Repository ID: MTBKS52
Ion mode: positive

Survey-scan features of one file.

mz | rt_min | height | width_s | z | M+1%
1183.240 | 3.89 | 1.4e1 | 3 | - | -
385.142 | 3.91 | 1.7e1 | 4 | - | -
145.971 | 3.91 | 6.0e0 | 4 | - | -
633.146 | 3.92 | 3.3e1 | 4 | - | -
662.086 | 3.92 | 1.2e1 | 3 | - | -
659.117 | 3.92 | 7.1e0 | 4 | - | -
184.999 | 3.92 | 5.1e0 | 5 | - | -
159.974 | 3.92 | 7.1e0 | 4 | - | -
139.024 | 3.94 | 7.8e0 | 4 | - | -
676.307 | 3.94 | 7.1e0 | 4 | - | -
100.513 | 3.96 | 1.3e1 | 5 | - | -
107.075 | 3.96 | 6.1e0 | 5 | - | -
110.022 | 3.97 | 1.2e1 | 4 | - | -
128.957 | 3.97 | 3.5e1 | 19 | - | -
640.796 | 3.97 | 2.0e1 | 3 | - | -
291.179 | 3.98 | 2.7e1 | 3 | - | -
159.978 | 3.98 | 7.1e0 | 4 | - | -
582.152 | 3.99 | 1.2e1 | 4 | - | -
337.065 | 4.00 | 3.9e1 | 4 | - | -
169.984 | 4.01 | 1.1e1 | 5 | - | -
114.978 | 4.02 | 1.5e1 | 5 | - | -
155.006 | 4.03 | 3.1e1 | 7 | - | -
562.050 | 4.03 | 6.1e0 | 4 | - | -
667.122 | 4.04 | 1.7e1 | 4 | - | -
149.960 | 4.04 | 6.1e0 | 5 | - | -
330.560 | 4.05 | 2.7e1 | 4 | - | -
618.571 | 4.05 | 2.3e1 | 2 | - | -
311.048 | 4.05 | 9.0e0 | 3 | - | -
592.623 | 4.06 | 3.0e1 | 3 | - | -
727.215 | 4.07 | 3.4e1 | 5 | - | -
112.019 | 4.07 | 1.4e1 | 12 | - | -
728.201 | 4.08 | 1.7e1 | 5 | - | -
1294.253 | 4.09 | 1.5e1 | 4 | - | -
111.989 | 4.12 | 1.4e1 | 9 | - | -
186.967 | 4.13 | 2.3e1 | 3 | - | -
159.108 | 4.14 | 2.1e1 | 2 | - | -
110.024 | 4.14 | 1.2e1 | 18 | - | -
773.193 | 4.14 | 3.4e1 | 3 | - | -
130.974 | 4.14 | 3.0e1 | 5 | - | -
330.562 | 4.14 | 2.8e1 | 2 | - | -
112.023 | 4.14 | 1.1e1 | 11 | - | -
569.005 | 4.14 | 9.2e0 | 4 | - | -
100.514 | 4.15 | 7.9e0 | 6 | - | -
1182.234 | 4.16 | 4.1e1 | 2 | - | -
183.990 | 4.16 | 4.9e0 | 5 | - | -
667.099 | 4.17 | 1.7e1 | 4 | - | -
181.057 | 4.19 | 4.3e1 | 2 | - | -
169.985 | 4.19 | 1.0e1 | 6 | - | -
100.510 | 4.19 | 7.0e0 | 5 | - | -
757.231 | 4.20 | 1.2e1 | 3 | - | -
459.286 | 4.21 | 6.1e0 | 6 | - | -
177.059 | 4.22 | 2.1e1 | 4 | - | -
115.967 | 4.22 | 7.1e0 | 4 | - | -
664.128 | 4.22 | 6.1e0 | 3 | - | -
128.955 | 4.23 | 3.6e1 | 6 | - | -
155.004 | 4.23 | 2.9e1 | 3 | - | -
112.968 | 4.23 | 1.0e1 | 5 | - | -
107.076 | 4.23 | 6.1e0 | 4 | - | -
115.969 | 4.24 | 1.2e1 | 11 | - | -
139.028 | 4.25 | 6.1e0 | 7 | - | -
1244.254 | 4.28 | 2.3e1 | 3 | 1 | 71
529.057 | 4.28 | 2.2e1 | 4 | - | -
618.140 | 4.30 | 1.6e1 | 3 | - | -
110.020 | 4.30 | 1.1e1 | 3 | - | -
143.967 | 4.30 | 9.1e0 | 7 | - | -
317.065 | 4.30 | 5.1e0 | 3 | - | -
112.020 | 4.30 | 1.3e1 | 10 | - | -
100.515 | 4.30 | 8.6e0 | 5 | - | -
171.999 | 4.32 | 6.1e0 | 4 | - | -
114.976 | 4.33 | 9.8e0 | 12 | - | -
130.971 | 4.35 | 3.0e1 | 8 | - | -
201.018 | 4.35 | 2.2e1 | 9 | - | -
151.045 | 4.36 | 7.8e0 | 4 | - | -
100.508 | 4.37 | 1.0e1 | 4 | - | -
179.076 | 4.38 | 3.7e1 | 5 | - | -
105.036 | 4.38 | 2.8e1 | 3 | - | -
197.088 | 4.39 | 2.9e1 | 4 | - | -
566.169 | 4.39 | 2.6e1 | 4 | - | -
406.070 | 4.39 | 2.3e1 | 4 | - | -
812.125 | 4.39 | 1.8e1 | 3 | - | -
147.048 | 4.39 | 1.6e1 | 3 | - | -
169.982 | 4.39 | 1.2e1 | 8 | - | -
201.014 | 4.41 | 1.9e1 | 5 | - | -
177.060 | 4.41 | 1.6e1 | 4 | - | -
647.157 | 4.41 | 3.4e1 | 3 | 1 | 32
841.146 | 4.41 | 3.3e1 | 3 | - | -
664.082 | 4.41 | 2.6e1 | 4 | - | -
802.203 | 4.43 | 1.1e1 | 3 | - | -
102.096 | 4.44 | 3.2e1 | 18 | - | -
577.169 | 4.44 | 1.6e1 | 5 | - | -
112.020 | 4.46 | 1.1e1 | 4 | - | -
182.986 | 4.47 | 2.2e1 | 4 | - | -
111.989 | 4.47 | 1.7e1 | 4 | - | -
209.085 | 4.47 | 7.1e0 | 3 | - | -
128.956 | 4.47 | 3.6e1 | 17 | - | -
579.174 | 4.48 | 2.6e1 | 5 | - | -
593.153 | 4.48 | 1.5e1 | 6 | - | -
158.006 | 4.51 | 1.2e1 | 7 | - | -
169.977 | 4.51 | 8.1e0 | 4 | - | -
111.519 | 4.52 | 6.1e0 | 5 | - | -
653.149 | 4.52 | 4.1e1 | 4 | - | -
111.989 | 4.52 | 2.2e1 | 5 | - | -
682.137 | 4.52 | 1.9e1 | 2 | - | -
686.173 | 4.53 | 1.2e1 | 2 | - | -
566.173 | 4.53 | 7.1e0 | 5 | - | -
155.006 | 4.54 | 4.3e1 | 14 | - | -
145.935 | 4.54 | 1.1e1 | 6 | - | -
186.966 | 4.55 | 3.0e1 | 11 | - | -
182.995 | 4.57 | 2.0e1 | 4 | - | -
112.019 | 4.57 | 1.6e1 | 7 | - | -
112.964 | 4.57 | 9.4e0 | 4 | - | -
758.223 | 4.57 | 4.1e1 | 2 | - | -
496.224 | 4.57 | 1.6e1 | 4 | - | -
788.221 | 4.58 | 2.3e1 | 2 | - | -
596.185 | 4.62 | 1.9e1 | 2 | - | -
115.968 | 4.62 | 1.2e1 | 10 | - | -
130.974 | 4.63 | 3.6e1 | 7 | - | -
145.964 | 4.63 | 1.4e1 | 4 | - | -
139.962 | 4.63 | 8.2e0 | 4 | - | -
404.156 | 4.64 | 5.1e0 | 6 | - | -
593.155 | 4.66 | 4.0e1 | 3 | - | -
577.163 | 4.66 | 2.7e1 | 9 | - | -
596.170 | 4.67 | 1.6e1 | 6 | - | -
149.957 | 4.67 | 8.1e0 | 5 | - | -
111.021 | 4.68 | 2.8e1 | 4 | - | -
102.093 | 4.68 | 2.5e1 | 5 | - | -
100.512 | 4.68 | 1.0e1 | 10 | - | -
332.023 | 4.68 | 1.3e1 | 4 | - | -
522.213 | 4.68 | 9.1e0 | 5 | - | -
331.163 | 4.69 | 2.5e1 | 4 | - | -
115.971 | 4.70 | 1.2e1 | 4 | - | -
112.967 | 4.73 | 7.1e0 | 5 | - | -
111.023 | 4.74 | 4.3e1 | 57 | - | -
735.912 | 4.74 | 1.4e1 | 4 | - | -
126.957 | 4.74 | 5.2e0 | 3 | - | -
111.525 | 4.75 | 7.1e0 | 3 | - | -
744.392 | 4.75 | 4.1e0 | 3 | - | -
344.255 | 4.76 | 1.0e1 | 3 | - | -
158.011 | 4.76 | 9.1e0 | 3 | - | -
479.127 | 4.77 | 3.4e1 | 3 | - | -
112.018 | 4.77 | 1.3e1 | 3 | - | -
111.971 | 4.78 | 7.1e0 | 4 | - | -
201.017 | 4.79 | 2.2e1 | 8 | - | -
107.075 | 4.80 | 5.1e0 | 4 | - | -
186.962 | 4.81 | 3.0e1 | 4 | - | -
115.969 | 4.81 | 1.9e1 | 6 | - | -
241.892 | 4.82 | 6.8e0 | 4 | - | -
578.173 | 4.83 | 1.2e1 | 7 | - | -
112.023 | 4.84 | 1.5e1 | 3 | - | -
797.133 | 4.85 | 1.6e1 | 2 | - | -
596.168 | 4.85 | 1.5e1 | 5 | - | -
185.994 | 4.85 | 1.1e1 | 2 | - | -
463.122 | 4.85 | 1.0e1 | 3 | - | -
1655.313 | 4.85 | 4.1e0 | 4 | - | -
797.689 | 4.86 | 1.9e1 | 5 | - | -
139.967 | 4.86 | 7.1e0 | 6 | - | -
794.171 | 4.87 | 3.4e1 | 5 | - | -
827.156 | 4.87 | 2.8e1 | 4 | - | -
649.087 | 4.87 | 2.3e1 | 4 | - | -
1565.353 | 4.87 | 2.3e1 | 3 | - | -
1594.343 | 4.87 | 1.8e1 | 4 | - | -
770.200 | 4.87 | 1.7e1 | 4 | - | -
809.645 | 4.87 | 1.3e1 | 3 | - | -
776.506 | 4.87 | 1.2e1 | 5 | - | -
405.097 | 4.87 | 7.6e0 | 3 | - | -
648.081 | 4.88 | 3.3e1 | 3 | - | -
1595.352 | 4.88 | 3.0e1 | 4 | - | -
824.626 | 4.88 | 1.7e1 | 3 | - | -
156.012 | 4.89 | 8.1e0 | 7 | - | -
171.993 | 4.90 | 1.0e1 | 7 | - | -
385.140 | 4.91 | 2.8e1 | 5 | - | -
111.984 | 4.93 | 2.5e1 | 2 | - | -
366.220 | 4.93 | 5.1e0 | 4 | - | -
102.095 | 4.94 | 2.9e1 | 12 | - | -
130.010 | 4.94 | 7.1e0 | 3 | - | -
579.170 | 4.95 | 2.1e1 | 3 | - | -
567.198 | 4.95 | 1.8e1 | 4 | - | -
273.174 | 4.96 | 2.1e1 | 4 | - | -
577.149 | 4.96 | 4.0e1 | 4 | - | -
130.972 | 4.98 | 4.4e1 | 20 | - | -
241.888 | 4.98 | 9.1e0 | 4 | - | -
671.198 | 4.99 | 2.2e1 | 6 | - | -
690.218 | 4.99 | 1.1e1 | 3 | - | -
155.006 | 5.00 | 4.3e1 | 11 | - | -
624.285 | 5.00 | 1.7e1 | 4 | - | -
159.976 | 5.00 | 7.1e0 | 5 | - | -
209.163 | 5.02 | 1.5e1 | 3 | - | -
510.258 | 5.02 | 1.0e1 | 3 | - | -
534.229 | 5.02 | 6.9e0 | 5 | - | -
145.929 | 5.03 | 8.1e0 | 5 | - | -
102.096 | 5.04 | 2.6e1 | 24 | - | -
100.512 | 5.04 | 1.4e1 | 14 | - | -
595.167 | 5.06 | 2.5e1 | 8 | - | -
112.960 | 5.06 | 1.4e1 | 4 | - | -
155.000 | 5.07 | 3.4e1 | 2 | - | -
111.988 | 5.07 | 1.9e1 | 10 | - | -
130.970 | 5.08 | 4.1e1 | 7 | - | -
110.021 | 5.08 | 1.4e1 | 27 | - | -
185.989 | 5.09 | 2.1e1 | 8 | - | -
143.966 | 5.10 | 9.1e0 | 5 | - | -
139.967 | 5.11 | 1.3e1 | 5 | - | -
185.951 | 5.11 | 4.2e0 | 5 | - | -
127.080 | 5.12 | 6.1e0 | 4 | - | -
147.050 | 5.12 | 6.1e0 | 3 | - | -
186.965 | 5.13 | 3.6e1 | 9 | - | -
159.970 | 5.13 | 1.0e1 | 4 | - | -
393.205 | 5.14 | 1.0e1 | 3 | - | -
130.973 | 5.15 | 3.6e1 | 6 | - | -
115.967 | 5.17 | 1.1e1 | 6 | - | -
139.998 | 5.17 | 5.1e0 | 4 | - | -
799.185 | 5.18 | 2.8e1 | 4 | - | -
182.193 | 5.20 | 7.1e0 | 6 | - | -
186.965 | 5.21 | 3.1e1 | 3 | - | -
100.514 | 5.21 | 1.5e1 | 9 | - | -
114.969 | 5.22 | 1.1e1 | 8 | - | -
201.015 | 5.23 | 2.8e1 | 9 | - | -
354.099 | 5.23 | 2.4e1 | 7 | - | -
110.021 | 5.23 | 1.5e1 | 4 | - | -
112.960 | 5.24 | 1.1e1 | 5 | - | -
892.160 | 5.26 | 1.3e1 | 5 | - | -
155.001 | 5.28 | 3.5e1 | 4 | - | -
112.022 | 5.28 | 1.5e1 | 6 | - | -
522.265 | 5.29 | 2.2e1 | 6 | - | -
142.971 | 5.29 | 9.1e0 | 6 | - | -
522.255 | 5.30 | 2.8e1 | 4 | - | -
509.122 | 5.30 | 7.1e0 | 5 | - | -
184.990 | 5.30 | 7.1e0 | 7 | - | -
171.995 | 5.30 | 6.1e0 | 4 | - | -
830.205 | 5.31 | 2.4e1 | 5 | - | -
303.893 | 5.32 | 5.1e0 | 3 | - | -
115.972 | 5.33 | 1.3e1 | 4 | - | -
169.986 | 5.34 | 1.1e1 | 3 | - | -
171.990 | 5.35 | 7.1e0 | 4 | - | -
241.894 | 5.36 | 9.1e0 | 4 | - | -
846.211 | 5.36 | 5.1e0 | 3 | - | -
185.991 | 5.37 | 2.0e1 | 7 | - | -
159.974 | 5.37 | 1.0e1 | 5 | - | -
114.975 | 5.37 | 9.1e0 | 6 | - | -
182.985 | 5.38 | 2.5e1 | 3 | - | -
130.012 | 5.38 | 6.1e0 | 7 | - | -
520.239 | 5.40 | 2.4e1 | 5 | - | -
110.022 | 5.40 | 1.5e1 | 2 | - | -
111.525 | 5.40 | 9.1e0 | 7 | - | -
126.957 | 5.40 | 6.1e0 | 5 | - | -
149.028 | 5.41 | 6.1e0 | 6 | - | -
186.963 | 5.42 | 3.3e1 | 6 | - | -
185.995 | 5.42 | 1.9e1 | 3 | - | -
112.524 | 5.44 | 5.1e0 | 5 | - | -
145.968 | 5.45 | 5.1e0 | 3 | - | -
115.967 | 5.46 | 2.0e1 | 4 | - | -
509.148 | 5.49 | 9.4e0 | 3 | - | -
111.987 | 5.50 | 1.9e1 | 8 | - | -
741.203 | 5.50 | 1.3e1 | 6 | - | -
332.079 | 5.51 | 9.1e0 | 5 | - | -
149.960 | 5.51 | 7.3e0 | 5 | - | -
113.019 | 5.51 | 6.1e0 | 5 | - | -
754.267 | 5.52 | 3.8e1 | 4 | - | -
112.018 | 5.52 | 2.2e1 | 10 | - | -
771.249 | 5.52 | 1.8e1 | 5 | - | -
102.034 | 5.52 | 6.1e0 | 3 | - | -
111.521 | 5.54 | 1.3e1 | 5 | - | -
142.968 | 5.54 | 1.0e1 | 10 | - | -
115.970 | 5.55 | 1.4e1 | 4 | - | -
128.956 | 5.56 | 4.2e1 | 7 | - | -
100.012 | 5.56 | 6.1e0 | 4 | - | -
112.021 | 5.58 | 2.1e1 | 3 | - | -
100.512 | 5.58 | 1.5e1 | 8 | - | -
186.966 | 5.59 | 3.1e1 | 9 | - | -
110.024 | 5.59 | 1.8e1 | 13 | - | -
102.096 | 5.62 | 2.9e1 | 37 | - | -
493.153 | 5.62 | 1.6e1 | 4 | - | -
126.963 | 5.62 | 7.1e0 | 7 | - | -
115.974 | 5.65 | 1.4e1 | 3 | - | -
112.962 | 5.65 | 1.0e1 | 4 | - | -
110.021 | 5.66 | 2.0e1 | 17 | - | -
258.887 | 5.67 | 5.1e0 | 5 | - | -
567.176 | 5.68 | 3.5e1 | 5 | - | -
111.523 | 5.68 | 1.0e1 | 5 | - | -
139.028 | 5.68 | 7.1e0 | 2 | - | -
171.995 | 5.69 | 8.3e0 | 7 | - | -
169.985 | 5.70 | 1.7e1 | 9 | - | -
145.966 | 5.70 | 6.1e0 | 4 | - | -
100.514 | 5.71 | 1.2e1 | 5 | - | -
859.214 | 5.72 | 9.1e0 | 5 | - | -
117.937 | 5.72 | 8.1e0 | 4 | - | -
149.964 | 5.72 | 5.1e0 | 4 | - | -
771.222 | 5.72 | 3.2e1 | 4 | - | -
153.014 | 5.75 | 5.1e0 | 3 | - | -
213.156 | 5.76 | 2.7e1 | 4 | - | -
412.057 | 5.76 | 2.3e1 | 5 | - | -
139.984 | 5.76 | 1.3e1 | 3 | - | -
112.957 | 5.76 | 7.1e0 | 4 | - | -
186.968 | 5.77 | 3.1e1 | 8 | - | -
185.990 | 5.77 | 2.0e1 | 4 | - | -
111.986 | 5.78 | 2.1e1 | 5 | - | -
114.974 | 5.78 | 1.2e1 | 5 | - | -
497.114 | 5.78 | 8.1e0 | 3 | - | -
111.517 | 5.78 | 6.1e0 | 5 | - | -
112.022 | 5.79 | 1.9e1 | 3 | - | -
115.970 | 5.80 | 1.7e1 | 8 | - | -
202.013 | 5.82 | 5.1e0 | 5 | - | -
140.963 | 5.83 | 4.2e0 | 4 | - | -
130.014 | 5.83 | 6.1e0 | 4 | - | -
210.032 | 5.86 | 1.5e1 | 3 | - | -
107.078 | 5.86 | 6.1e0 | 6 | - | -
112.960 | 5.87 | 1.1e1 | 4 | - | -
100.014 | 5.87 | 6.1e0 | 3 | - | -
233.991 | 5.88 | 1.2e1 | 3 | - | -
186.963 | 5.89 | 2.9e1 | 5 | - | -
112.020 | 5.89 | 2.4e1 | 33 | - | -
237.964 | 5.89 | 3.3e1 | 5 | - | -
102.038 | 5.89 | 7.1e0 | 5 | - | -
237.959 | 5.90 | 2.1e1 | 6 | - | -
201.017 | 5.92 | 2.6e1 | 4 | - | -
171.151 | 5.92 | 8.2e0 | 6 | - | -
659.263 | 5.94 | 4.1e0 | 5 | - | -
115.968 | 5.94 | 1.8e1 | 2 | - | -
125.976 | 5.96 | 8.6e0 | 6 | - | -
182.989 | 5.97 | 2.9e1 | 7 | - | -
185.986 | 6.01 | 2.1e1 | 6 | - | -
149.965 | 6.02 | 9.3e0 | 7 | - | -
275.894 | 6.02 | 6.1e0 | 8 | - | -
111.523 | 6.03 | 1.0e1 | 3 | - | -
184.990 | 6.04 | 1.2e1 | 6 | - | -
775.229 | 6.04 | 1.0e1 | 5 | - | -
155.005 | 6.05 | 4.1e1 | 22 | - | -
1461.605 | 6.05 | 2.6e1 | 2 | - | -
241.886 | 6.07 | 7.7e0 | 7 | - | -
112.966 | 6.09 | 1.1e1 | 5 | - | -
115.973 | 6.10 | 1.7e1 | 4 | - | -
159.976 | 6.10 | 8.5e0 | 5 | - | -
145.931 | 6.10 | 7.1e0 | 8 | - | -
149.961 | 6.11 | 8.3e0 | 4 | - | -
113.020 | 6.11 | 7.1e0 | 3 | - | -
185.989 | 6.12 | 1.6e1 | 5 | - | -
139.966 | 6.12 | 9.1e0 | 4 | - | -
527.169 | 6.12 | 8.1e0 | 5 | - | -
142.970 | 6.14 | 1.2e1 | 4 | - | -
111.523 | 6.14 | 7.1e0 | 7 | - | -
112.961 | 6.15 | 9.1e0 | 6 | - | -
100.013 | 6.16 | 8.1e0 | 9 | - | -
182.985 | 6.17 | 2.6e1 | 5 | - | -
100.511 | 6.17 | 1.6e1 | 5 | - | -
185.984 | 6.18 | 1.6e1 | 4 | - | -
114.976 | 6.18 | 8.1e0 | 6 | - | -
201.014 | 6.20 | 3.6e1 | 8 | - | -
111.990 | 6.20 | 1.8e1 | 7 | - | -
158.004 | 6.20 | 1.4e1 | 8 | - | -
117.962 | 6.20 | 8.1e0 | 10 | - | -
259.902 | 6.21 | 6.1e0 | 3 | - | -
557.177 | 6.22 | 2.0e1 | 4 | - | -
171.157 | 6.22 | 6.1e0 | 4 | - | -
169.985 | 6.24 | 1.8e1 | 4 | - | -
155.007 | 6.25 | 3.9e1 | 4 | - | -
113.016 | 6.25 | 8.1e0 | 3 | - | -
331.090 | 6.27 | 1.2e1 | 4 | - | -
690.210 | 6.27 | 7.1e0 | 3 | - | -
110.525 | 6.27 | 5.1e0 | 7 | - | -
100.512 | 6.27 | 1.3e1 | 3 | - | -
689.221 | 6.28 | 2.3e1 | 4 | - | -
156.007 | 6.29 | 7.1e0 | 3 | - | -
430.138 | 6.31 | 2.9e1 | 4 | - | -
179.147 | 6.31 | 2.4e1 | 3 | - | -
431.151 | 6.31 | 1.2e1 | 4 | - | -
159.971 | 6.31 | 9.1e0 | 7 | - | -
644.352 | 6.31 | 5.8e0 | 3 | - | -
714.305 | 6.32 | 2.1e1 | 3 | - | -
208.949 | 6.33 | 6.1e0 | 4 | - | -
124.970 | 6.33 | 5.1e0 | 4 | - | -
201.011 | 6.34 | 2.4e1 | 5 | - | -
115.967 | 6.34 | 1.6e1 | 11 | - | -
171.995 | 6.34 | 1.3e1 | 5 | - | -
100.512 | 6.35 | 1.4e1 | 4 | - | -
158.013 | 6.36 | 1.3e1 | 4 | - | -
156.983 | 6.37 | 1.4e1 | 6 | - | -
149.960 | 6.37 | 8.1e0 | 5 | - | -
101.513 | 6.37 | 6.1e0 | 4 | - | -
155.000 | 6.38 | 3.9e1 | 3 | - | -
873.187 | 6.38 | 3.7e1 | 4 | - | -
142.974 | 6.38 | 1.3e1 | 4 | - | -
114.972 | 6.38 | 9.1e0 | 5 | - | -
874.202 | 6.39 | 2.1e1 | 6 | - | -
559.183 | 6.39 | 1.4e1 | 5 | - | -
779.232 | 6.40 | 1.0e1 | 3 | - | -
183.987 | 6.40 | 7.1e0 | 3 | - | -
102.011 | 6.40 | 6.1e0 | 3 | - | -
145.968 | 6.44 | 6.8e0 | 3 | - | -
177.129 | 6.44 | 6.2e0 | 4 | - | -
102.091 | 6.45 | 1.5e1 | 4 | - | -
166.089 | 6.45 | 1.1e1 | 3 | - | -
110.516 | 6.45 | 5.1e0 | 3 | - | -
158.003 | 6.46 | 1.4e1 | 4 | - | -
111.522 | 6.46 | 9.1e0 | 4 | - | -
419.107 | 6.47 | 2.5e1 | 5 | - | -
115.972 | 6.47 | 1.5e1 | 5 | - | -
208.952 | 6.47 | 8.1e0 | 5 | - | -
126.956 | 6.47 | 6.1e0 | 6 | - | -
110.021 | 6.48 | 2.3e1 | 13 | - | -
112.522 | 6.49 | 6.7e0 | 4 | - | -
112.963 | 6.50 | 1.1e1 | 5 | - | -
